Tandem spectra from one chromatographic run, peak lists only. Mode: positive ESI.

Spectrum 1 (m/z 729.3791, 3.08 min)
729.3782=100 612.3004=37 499.2888=59
454.1954=30 442.2648=54 382.2072=47
354.2137=33 269.1238=57 229.1533=26
212.1031=38

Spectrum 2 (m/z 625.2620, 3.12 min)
623.0330=24 622.0296=100 558.0170=4
540.0055=12 477.9878=5

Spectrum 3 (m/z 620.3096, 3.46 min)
620.3121=13 558.0164=35 540.0059=100
477.9890=38 475.9925=22 455.9880=18
415.9711=13 393.9698=20 279.1331=65
211.1433=18

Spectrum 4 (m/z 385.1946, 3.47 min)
303.1700=7 266.0636=9 181.1032=10
180.1011=100 124.0738=15 120.0789=6

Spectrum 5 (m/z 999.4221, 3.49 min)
630.2517=69 573.2298=38 420.2223=34
387.1499=100 274.1031=88 272.1239=35
254.1122=32 234.1442=45 201.0868=30
159.0898=53

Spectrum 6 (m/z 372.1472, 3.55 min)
229.1541=12 200.1402=15 183.1140=11
155.1185=11 152.0782=22 151.0748=100
123.0814=11 120.0789=24 110.0696=11
86.0970=41

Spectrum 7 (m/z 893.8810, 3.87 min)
499.2888=9 498.2880=28 482.2769=4
481.2811=12 480.2777=42 464.2677=8
463.2704=29 462.2665=100 338.2545=4
337.2535=16

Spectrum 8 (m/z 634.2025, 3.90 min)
554.2462=9 538.2371=9 537.2395=30
536.2357=100 326.2448=5 227.1749=13
199.1796=9 136.0742=5 86.0964=4

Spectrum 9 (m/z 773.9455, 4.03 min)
499.2906=6 498.2893=12 482.2791=8
481.2810=29 480.2777=100 463.2708=14
462.2673=50 355.2631=17 337.2514=19
126.0209=31

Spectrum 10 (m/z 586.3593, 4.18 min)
466.2331=6 343.1643=100 263.1377=14
233.1637=5 229.1536=19 215.1374=8
213.1591=5 211.1460=5 185.1637=4

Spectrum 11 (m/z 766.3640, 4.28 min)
465.2059=5 464.2034=25 340.1214=20
339.1170=69 305.1818=5 304.1751=20
303.1693=100 181.1030=9 180.1008=89
124.0732=5

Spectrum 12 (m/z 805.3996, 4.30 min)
717.3195=17 554.2574=14 475.2538=19
425.2063=14 363.1752=17 362.1712=57
233.1635=24 215.1018=77 187.1070=69
120.0803=100

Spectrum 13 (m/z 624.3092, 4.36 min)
622.0292=100 540.0054=11 477.9887=4

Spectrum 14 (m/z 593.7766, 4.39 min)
574.2579=6 573.2600=27 572.2568=100
554.2468=16 362.1011=12 343.1649=13
279.1702=7 201.1214=10 173.1277=27
120.0801=36

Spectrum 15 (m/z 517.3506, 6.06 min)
517.3497=100 515.3306=33 337.2755=11
329.1675=5 184.0715=17 104.1068=6

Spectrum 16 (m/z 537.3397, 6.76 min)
537.3406=100 477.2238=5 459.2133=6

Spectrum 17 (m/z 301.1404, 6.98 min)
257.1041=16 246.9882=20 228.9778=42
210.9678=32 192.9563=11 190.9618=68
172.9504=76 154.9405=100 136.9299=94
88.0400=12

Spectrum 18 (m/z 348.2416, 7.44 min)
330.2029=20 329.1995=67 312.1921=17
311.1888=100 293.1758=37 223.0480=13
167.0235=20 149.0110=23 131.0021=18
112.0274=12

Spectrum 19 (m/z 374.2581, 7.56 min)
355.2162=15 338.2073=21 337.2041=100
319.1935=27 197.1203=8 167.0214=20
149.0109=41 131.0006=37 112.0273=17
95.0855=9

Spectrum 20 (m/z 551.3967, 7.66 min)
374.7595=51 374.2573=100 338.2080=16
337.2041=75 319.1932=16 243.1425=15
206.1239=32 197.1192=36 149.0110=20
131.0002=15

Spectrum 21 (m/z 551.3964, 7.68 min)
374.7596=49 374.2576=100 338.2064=18
337.2051=89 319.1933=25 243.1432=17
206.1233=30 197.1195=33 149.0118=24
131.0008=20

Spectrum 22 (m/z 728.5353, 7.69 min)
378.2688=15 377.2664=100 374.7597=9
374.3038=8 374.2572=22

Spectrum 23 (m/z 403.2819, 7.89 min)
403.2813=100 401.2737=4 329.2028=10
313.2182=4 312.1926=6 311.1899=26
298.2625=5 293.1757=3 120.0805=6

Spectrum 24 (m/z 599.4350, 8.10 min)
355.2143=19 338.2090=27 337.2054=100
320.1970=7 319.1954=26

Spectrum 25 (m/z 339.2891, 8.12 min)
339.2903=100 149.1321=26 135.1158=32
121.1004=39 109.1003=27 107.0851=27
97.1019=27 95.0853=42 93.0697=32
83.0853=33

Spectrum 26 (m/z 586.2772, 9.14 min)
558.0200=9 302.1556=14 301.1549=100
299.1356=22 288.1465=12

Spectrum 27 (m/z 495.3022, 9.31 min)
495.5739=3 495.2996=100 494.5702=3

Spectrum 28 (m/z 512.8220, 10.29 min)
426.7970=14 381.7918=7 336.8006=7
318.7941=9 282.2806=21 265.2690=35
264.2672=100 252.2649=11 236.2354=27
142.9364=31

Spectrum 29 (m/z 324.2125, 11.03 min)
261.8934=55 251.9092=40 243.8832=38
238.8776=57 233.8990=100 228.8933=47
220.8674=28 215.8883=25 148.9604=25
115.9630=30

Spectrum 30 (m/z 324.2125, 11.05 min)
261.8944=68 256.8875=45 251.9090=51
238.8770=52 233.8985=100 230.8633=28
228.8931=56 220.8685=64 210.8820=45
148.9601=39

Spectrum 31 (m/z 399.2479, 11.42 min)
353.6779=25 353.1814=34 352.6790=100
344.6651=15 278.0780=28 271.1085=18
264.0428=10 262.0486=30 191.1427=14
147.1164=20

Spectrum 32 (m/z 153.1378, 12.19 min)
153.1381=100 137.1031=5 125.1060=7
111.0904=4 96.0792=11

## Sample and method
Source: Mus musculus
Acquired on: impact
Method: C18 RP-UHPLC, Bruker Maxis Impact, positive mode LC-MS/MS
